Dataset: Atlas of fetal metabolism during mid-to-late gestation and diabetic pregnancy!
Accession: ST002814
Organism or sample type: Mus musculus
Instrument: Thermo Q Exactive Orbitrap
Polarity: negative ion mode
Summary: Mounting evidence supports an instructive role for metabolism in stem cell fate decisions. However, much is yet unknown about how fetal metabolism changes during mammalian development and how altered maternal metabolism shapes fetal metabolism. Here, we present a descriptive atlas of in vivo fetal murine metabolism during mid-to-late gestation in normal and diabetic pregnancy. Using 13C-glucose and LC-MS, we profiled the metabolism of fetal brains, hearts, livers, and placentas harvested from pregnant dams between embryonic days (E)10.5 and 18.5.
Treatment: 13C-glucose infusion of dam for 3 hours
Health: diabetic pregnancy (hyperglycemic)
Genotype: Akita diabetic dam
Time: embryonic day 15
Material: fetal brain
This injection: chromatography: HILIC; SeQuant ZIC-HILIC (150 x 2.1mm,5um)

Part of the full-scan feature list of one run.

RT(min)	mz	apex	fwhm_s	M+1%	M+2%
2.43	361.0445	6.7e4	57	-	-
2.49	121.0629	1.6e5	28	-	-
2.49	132.8662	9.2e4	25	-	-
2.49	188.9849	7.4e4	16	-	-
2.49	277.0586	4.9e4	28	-	-
2.49	727.3704	4.1e4	22	46	-
2.49	411.1867	4.0e4	28	-	-
2.49	136.8615	2.6e4	19	-	-
2.49	127.8958	2.4e4	32	-	-
2.49	133.0855	1.9e4	28	-	-
2.49	479.2125	1.7e4	16	-	-
2.54	130.9296	2.6e5	25	-	-
2.54	241.0818	2.2e5	35	17	-
2.54	114.9347	2.0e5	25	-	-
2.54	123.9004	1.7e5	28	-	-
2.54	105.9343	1.3e5	35	-	-
2.54	132.9278	1.1e5	25	-	-
2.54	116.9328	8.9e4	22	-	-
2.54	120.9937	8.8e4	19	-	-
2.54	125.8985	6.2e4	25	-	-
2.54	121.0449	5.2e4	38	-	-
2.54	123.0346	3.9e4	35	-	-
2.54	194.8671	3.8e4	19	-	-
2.54	196.8655	3.4e4	13	-	-
2.54	257.0767	3.4e4	29	-	-
2.54	138.9859	1.8e4	102	-	-
2.54	121.0076	1.7e4	19	-	-
2.59	121.0388	1.7e5	29	-	-
2.59	242.9817	8.2e4	41	-	-
2.59	304.0774	6.3e4	35	-	-
2.59	107.9326	5.2e4	25	-	-
2.59	121.0461	4.3e4	35	-	-
2.59	99.0071	3.2e4	92	-	-
2.59	184.9510	3.0e4	41	-	-
2.59	275.1025	1.9e4	41	-	-
2.59	708.3447	1.8e4	25	-	-
2.59	226.9527	1.5e4	83	-	-
2.59	200.0019	1.5e4	86	-	-
2.59	129.9987	1.5e4	92	-	-
2.65	121.0135	1.4e5	32	-	-
2.65	146.0265	7.9e4	41	-	-
2.65	197.0214	4.2e4	35	-	-
2.65	210.0063	3.5e4	35	-	-
2.65	215.0459	2.8e4	137	-	-
2.65	166.9558	2.5e4	150	-	-
2.65	411.0879	1.5e4	54	-	-
2.70	151.0496	1.4e5	28	-	-
2.70	147.0646	2.9e4	48	-	-
2.70	228.9305	2.0e4	60	-	-
2.75	87.0436	2.5e5	60	-	-
2.75	220.9348	3.9e4	98	-	-
2.75	272.0176	2.9e4	57	-	-
2.75	140.9765	2.7e4	111	-	-
2.75	355.0964	2.2e4	79	-	-
2.75	173.9561	2.2e4	89	-	-
2.75	166.0454	2.1e4	57	-	-
2.75	144.0108	1.9e4	51	-	-
2.75	174.9531	1.5e4	57	-	-
2.75	255.0466	1.4e4	28	-	-
2.80	177.0213	1.5e5	32	10	-
2.80	144.0649	3.6e4	111	-	-
2.80	290.0281	3.1e4	82	-	-
2.80	312.0099	2.9e4	63	-	-
2.80	187.1071	2.9e4	79	-	-
2.80	199.0167	2.6e4	25	-	-
2.80	211.0363	2.6e4	47	-	-
2.80	138.0544	2.6e4	44	-	-
2.80	343.0620	2.3e4	63	-	-
2.80	105.0541	2.1e4	266	-	-
2.80	126.0544	2.0e4	92	-	-
2.80	100.0210	1.9e4	70	-	-
2.80	151.0055	1.8e4	35	-	-
2.86	172.9564	2.0e5	70	-	-
2.86	250.0355	1.1e5	147	-	-
2.86	182.9874	1.0e5	73	-	-
2.86	182.9558	8.9e4	83	-	-
2.86	122.9659	7.4e4	147	-	-
2.86	113.0340	7.2e4	32	-	-
2.86	217.1180	6.9e4	44	-	-
2.86	188.9379	5.1e4	73	-	-
2.86	377.1406	3.6e4	98	-	-
2.86	137.0340	3.1e4	54	-	-
2.86	230.1385	2.1e4	51	-	-
2.86	138.9399	2.1e4	92	-	-
2.86	320.8938	1.8e4	70	-	-
2.86	235.9522	1.8e4	51	-	-
2.86	459.0922	1.8e4	13	-	-
2.86	266.0095	1.6e4	70	-	-
2.91	206.0453	1.2e5	143	-	-
2.91	116.9579	5.3e4	321	-	-
2.91	154.9456	2.6e4	67	-	-
2.91	204.9119	2.4e4	73	-	-
2.91	160.0962	2.3e4	64	-	-
2.91	210.0431	2.0e4	32	-	-
2.91	167.0445	1.9e4	60	-	-
2.91	277.1182	1.8e4	54	-	-
2.91	206.9485	1.6e4	60	-	-
2.91	276.0536	1.6e4	41	-	-
2.91	195.0423	1.6e4	25	-	-
2.91	186.0756	1.5e4	79	-	-
2.96	162.0215	1.9e5	41	11	22
2.96	192.0321	5.2e4	44	-	-
2.96	194.9046	4.2e4	16	-	-
2.96	229.1434	2.8e4	76	-	-
2.96	152.0448	2.7e4	35	-	-
2.96	133.9902	2.4e4	35	-	-
2.96	186.1487	2.2e4	54	-	-
2.96	284.0878	2.1e4	38	-	-
2.96	397.1711	2.1e4	25	-	-
2.96	88.0469	1.6e4	48	-	-
2.96	278.1133	1.6e4	38	-	-
3.02	182.9367	1.2e5	32	-	-
3.02	290.0619	5.7e4	28	-	-
3.02	243.1338	5.4e4	86	-	-
3.02	119.0698	3.7e4	28	-	-
3.02	197.9619	3.6e4	28	-	-
3.02	281.0882	3.1e4	38	-	-
3.02	263.0429	2.6e4	25	-	-
3.07	227.0660	1.7e5	29	15	-
3.07	218.9995	1.5e5	44	-	-
3.07	158.0443	4.5e4	48	-	-
3.07	298.9122	4.2e4	118	-	-
3.07	445.0764	3.4e4	25	-	-
3.07	460.1921	2.3e4	22	-	-
3.07	103.0664	2.0e4	48	-	-
3.07	166.0600	1.8e4	16	-	-
3.07	314.1345	1.7e4	54	-	-
3.07	410.0404	1.7e4	86	-	-
3.07	89.0502	1.7e4	35	-	-
3.07	116.0418	1.4e4	22	-	-
3.12	446.1761	1.3e5	28	21	-
3.12	252.0865	4.3e4	44	-	-
3.12	255.0877	3.8e4	44	-	-
3.12	704.3906	3.5e4	35	46	-
3.12	166.0800	3.0e4	41	-	-
3.12	218.0057	2.6e4	38	-	-
3.12	103.0110	2.4e4	60	-	-
3.12	390.9675	2.2e4	38	-	-
3.12	249.0484	1.9e4	28	-	-
3.17	218.0684	7.7e4	19	-	-
3.17	111.0070	3.7e4	41	-	-
3.17	103.0271	2.7e4	28	-	-
3.17	94.9689	2.2e4	73	-	-
3.17	77.0130	2.0e4	101	-	-
3.17	86.0232	1.9e4	95	-	-
3.17	439.2179	1.7e4	25	-	-
3.17	381.1320	1.6e4	25	-	-
3.17	255.0966	1.6e4	38	-	-
3.22	281.0979	1.9e5	38	10	-
3.22	103.9973	1.0e5	120	-	-
3.22	436.1126	8.6e4	35	17	30
3.22	183.0298	7.3e4	44	-	-
3.22	262.0662	6.1e4	41	-	-
3.22	259.0132	3.8e4	44	-	-
3.22	445.1981	3.1e4	35	-	-
3.22	222.0759	3.0e4	48	-	-
3.22	310.1145	3.0e4	41	-	-
3.22	185.0283	2.1e4	51	-	-
3.22	237.0539	1.6e4	28	-	-
3.28	429.1892	8.8e4	41	18	-
3.28	218.1890	5.0e4	32	-	-
3.28	309.1114	4.2e4	51	-	-
3.28	149.0453	4.0e4	35	-	-
3.28	254.0790	3.6e4	35	-	-
3.28	182.0448	2.6e4	35	-	-
3.28	208.0272	2.4e4	29	-	-
3.28	184.8945	2.3e4	32	-	-
3.28	244.0986	1.8e4	48	-	-
3.28	470.0067	1.7e4	76	-	-
3.28	257.9236	1.6e4	73	-	-
3.28	186.0391	1.6e4	32	-	-
3.28	422.0344	1.5e4	25	-	-
3.28	261.0426	1.4e4	35	-	-
3.33	240.0841	2.5e5	44	9	-
3.33	163.0700	1.8e5	41	16	12
3.33	392.0671	1.6e5	35	14	-
3.33	322.0756	1.3e5	41	9	-
3.33	400.0526	9.5e4	38	19	-
3.33	132.0109	8.8e4	38	-	-
3.33	163.0167	8.0e4	32	-	-
3.33	218.0646	6.8e4	38	-	-
3.33	146.0805	5.3e4	44	-	-
3.33	276.9305	5.2e4	153	-	-
3.33	456.2331	3.4e4	35	-	-
3.33	215.1024	3.1e4	51	-	-
3.33	459.1942	3.0e4	35	-	-
3.33	103.0497	2.7e4	89	-	-
3.33	218.1163	2.4e4	38	-	-
3.33	179.0335	2.3e4	41	-	-
3.33	182.9272	2.0e4	54	-	-
3.33	136.9897	1.8e4	95	-	-
3.33	171.0760	1.6e4	60	-	-
3.33	382.1808	1.4e4	28	-	-
3.39	198.9528	8.0e4	134	-	-
3.39	212.0009	7.1e4	19	-	-
3.39	215.0662	4.1e4	51	-	-
3.39	451.1713	3.1e4	44	-	-
3.39	321.0793	3.0e4	48	-	-
3.39	219.0998	2.6e4	48	-	-
3.39	399.0564	2.2e4	35	-	-
3.39	266.0883	1.9e4	29	-	-
3.39	236.0034	1.9e4	57	-	-
3.39	136.0058	1.5e4	29	-	-
3.39	256.0762	1.5e4	32	-	-
3.44	188.0550	6.9e4	83	-	-
3.44	258.9199	5.7e4	150	-	-
3.44	256.0581	2.7e4	44	-	-
3.44	218.1462	1.8e4	38	-	-
3.49	180.0322	8.5e4	48	-	-
3.49	144.0286	6.9e4	45	-	-
3.49	409.1812	5.0e4	38	35	-
3.49	218.1853	4.5e4	35	-	-
3.49	412.1912	2.6e4	19	-	-
3.49	221.0288	2.5e4	29	-	-
3.49	182.9417	1.7e4	22	-	-
3.54	88.0388	8.7e4	51	-	-
3.54	218.1132	6.5e4	44	-	-
3.54	218.0161	6.3e4	29	-	-
3.54	180.0400	5.7e4	38	-	-
3.54	218.1110	5.6e4	44	-	-
3.54	256.0927	4.5e4	45	-	-
3.54	184.8924	3.4e4	184	-	-
3.54	182.9759	2.2e4	101	-	-
3.54	218.0597	1.9e4	25	-	-
3.54	218.0823	1.6e4	38	-	-
3.54	165.0543	1.5e4	26	-	-
3.54	225.0865	1.4e4	64	-	-
3.60	164.0008	2.6e5	32	5	18
3.60	408.1131	1.3e5	25	16	-
3.60	182.9902	1.3e5	112	-	-
3.60	182.8978	9.2e4	41	-	-
3.60	111.0070	4.6e4	48	-	-
3.60	133.0594	4.6e4	38	-	-
3.60	243.0797	4.2e4	48	-	-
3.60	394.0908	4.1e4	22	-	-
3.60	167.0149	3.3e4	16	-	-
3.60	407.0135	2.8e4	16	-	-
3.60	430.0948	2.8e4	22	-	-
3.60	110.9741	2.7e4	16	-	-
3.60	178.9924	1.7e4	19	-	-
3.60	218.0575	1.6e4	41	-	-
3.60	250.9774	1.6e4	26	-	-
3.65	161.0076	2.6e5	35	5	-
3.65	165.9916	8.4e4	13	-	-
3.65	400.0900	4.5e4	45	-	-
3.65	215.1274	2.9e4	67	-	-
3.65	371.0356	2.8e4	26	-	-
3.65	182.9794	2.7e4	70	-	-
3.65	120.9949	2.5e4	32	-	-
3.65	489.0999	2.4e4	22	-	-
3.65	416.0988	2.0e4	13	-	-
3.65	212.0528	1.6e4	25	-	-
3.70	134.0456	2.1e5	48	8	-
3.70	79.9554	1.0e5	68	-	-
3.70	377.1043	6.7e4	39	-	-
3.70	166.0764	5.1e4	103	-	-
3.70	170.0190	4.1e4	32	-	-
3.70	165.9874	2.5e4	26	-	-
3.70	306.0252	2.3e4	19	-	-
3.70	378.0095	2.1e4	19	-	-
3.70	174.0544	1.9e4	26	-	-
3.70	443.9548	1.5e4	22	-	-
3.70	125.8987	1.4e4	41	-	-
3.76	187.9985	1.1e5	36	-	-
3.76	182.9542	9.7e4	152	-	-
3.76	190.0165	7.6e4	42	-	-
3.76	210.9847	6.0e4	42	-	-
3.76	142.0493	5.3e4	67	-	-
3.76	100.0024	3.4e4	32	-	-
3.76	184.9515	3.2e4	117	-	-
3.76	355.0238	2.7e4	22	-	-
3.76	72.9916	2.4e4	55	-	-
3.76	184.9529	2.3e4	73	-	-
3.76	340.9816	2.2e4	22	-	-
3.76	461.9656	2.1e4	22	-	-
3.76	344.1448	2.0e4	54	-	-
3.76	407.1087	2.0e4	22	-	-
3.76	112.0387	2.0e4	111	-	-
3.76	96.9832	1.8e4	67	-	-
3.76	122.0231	1.8e4	57	-	-
3.76	175.0598	1.7e4	76	-	-
3.76	301.0711	1.7e4	22	-	-
3.76	203.1024	1.4e4	22	-	-
3.81	105.0452	8.6e4	35	-	-
3.81	166.0729	7.0e4	32	-	-
3.81	165.9947	7.0e4	45	-	-
3.81	167.0159	5.2e4	23	-	-
3.81	370.9535	3.4e4	32	-	-
3.81	373.0524	2.9e4	23	-	-
3.81	340.0328	2.8e4	36	-	-
3.81	386.0385	2.4e4	19	-	-
3.81	251.0775	1.9e4	29	-	-
3.81	95.0036	1.8e4	89	-	-
3.86	216.0863	1.2e5	45	-	-
3.86	166.0416	6.1e4	22	-	-
3.86	166.0238	5.9e4	26	-	-
3.86	150.0214	4.0e4	32	-	-
3.86	379.1704	4.0e4	16	-	-
3.86	357.0959	3.7e4	29	-	-
3.86	327.0836	3.5e4	51	-	-
3.86	74.0228	3.1e4	36	-	-
3.86	202.0708	3.0e4	83	-	-
3.86	417.9588	2.7e4	26	-	-
3.86	227.9909	2.7e4	26	-	-
3.86	203.0312	2.2e4	16	-	-
3.86	169.0605	2.0e4	41	-	-
3.86	380.0817	1.7e4	22	-	-
3.86	328.1058	1.7e4	29	-	-
3.86	360.1061	1.4e4	13	-	-
3.92	339.9815	1.6e5	36	-	-
3.92	181.0256	6.7e4	48	-	-
3.92	326.1232	4.9e4	45	-	-
3.92	169.0153	2.7e4	29	-	-
3.92	163.0384	2.4e4	36	-	-
3.92	197.9564	2.1e4	102	-	-
3.92	400.1593	2.0e4	16	-	-
3.92	341.9778	1.9e4	26	-	-
3.97	183.0412	1.8e5	42	-	-
3.97	178.0164	1.6e5	35	-	-
3.97	147.0435	9.9e4	23	-	-
3.97	338.0354	6.1e4	32	-	-
3.97	199.0373	5.9e4	36	-	-
3.97	298.1046	2.0e4	48	-	-
4.03	292.1391	1.0e5	42	32	26
4.03	164.0564	6.9e4	35	-	-
4.03	164.0481	6.7e4	16	-	-
4.03	165.9590	5.5e4	45	-	-
4.03	462.1709	5.0e4	23	-	-
4.03	164.0135	5.0e4	20	-	-
4.03	411.1073	3.5e4	42	-	-
4.03	279.0667	3.4e4	29	-	-
4.03	166.0453	3.3e4	39	-	-
4.03	351.1313	3.1e4	13	-	-
4.03	332.1433	2.8e4	38	-	-
4.03	361.1488	2.5e4	86	-	-
4.03	362.9678	1.8e4	35	-	-
4.03	392.1364	1.6e4	26	-	-
4.08	89.0102	2.9e5	13	-	-
4.08	90.0347	2.6e5	23	13	-
4.08	87.0073	2.3e5	36	-	-
4.08	90.0161	2.2e5	29	-	-
4.08	90.0494	1.7e5	16	-	-
4.08	91.0528	1.4e5	26	-	-
4.08	296.0987	1.0e5	39	-	-
4.08	115.0189	1.0e5	26	-	-
4.08	91.0070	1.0e5	29	-	-
4.08	350.1077	9.4e4	45	-	-
4.08	265.0431	7.7e4	29	-	-
4.08	434.1398	6.3e4	20	43	-
4.08	106.9421	5.7e4	58	-	-
4.08	298.1589	5.5e4	36	-	-
4.08	440.0960	4.9e4	23	-	-
4.08	135.0435	4.6e4	42	-	-
4.08	164.0458	4.6e4	23	-	-
4.08	250.0742	4.5e4	36	-	-
4.08	211.0072	4.1e4	26	-	-
4.08	192.9966	4.0e4	29	-	-
4.08	133.0297	3.9e4	32	-	-
4.08	166.0216	3.7e4	42	-	-
4.08	118.0290	3.4e4	26	-	-
4.08	185.0121	2.9e4	48	-	-
4.13	89.0277	2.4e5	29	-	-
4.13	188.0504	2.3e5	29	-	-
4.13	408.1394	2.0e5	23	22	-
4.13	91.0060	1.8e5	20	-	-
4.13	433.0715	1.4e5	26	-	-
4.13	404.1292	1.2e5	29	21	-
4.13	91.0520	1.2e5	29	-	-
4.13	92.0389	1.2e5	23	-	-
4.13	73.0279	1.1e5	42	-	-
4.13	93.0338	9.1e4	32	-	-
4.13	93.0371	8.4e4	26	-	-
4.13	425.1185	6.9e4	26	-	-
4.13	174.0392	5.7e4	42	-	-
4.13	103.9186	5.5e4	61	-	-
4.13	328.0439	5.3e4	39	-	-
4.13	412.1029	4.6e4	19	-	-
4.13	341.0782	4.2e4	23	-	-
4.13	88.0107	3.4e4	35	-	-
4.13	182.9459	3.3e4	121	-	-
4.13	227.0310	3.1e4	23	-	-
4.13	258.0780	3.1e4	23	-	-
4.13	235.0811	2.3e4	26	-	-
4.13	182.9799	2.3e4	51	-	-
4.13	301.1393	2.0e4	52	-	-
4.19	221.0108	2.9e5	16	-	-
4.19	224.0211	2.6e5	16	-	-
4.19	192.0645	1.2e5	32	-	-
4.19	182.9878	1.1e5	23	-	-
4.19	222.0144	1.1e5	23	-	-
4.19	104.0418	8.5e4	58	-	-
4.19	454.1479	6.1e4	19	-	-
4.19	223.0178	5.7e4	29	-	-
4.19	179.0545	5.4e4	23	-	-
4.19	172.0599	3.6e4	36	-	-
4.19	137.0259	3.6e4	133	-	-
4.19	94.9691	2.9e4	58	-	-
4.19	187.0595	2.9e4	55	-	-
4.19	190.0210	2.9e4	16	-	-
4.19	187.0125	2.9e4	23	-	-
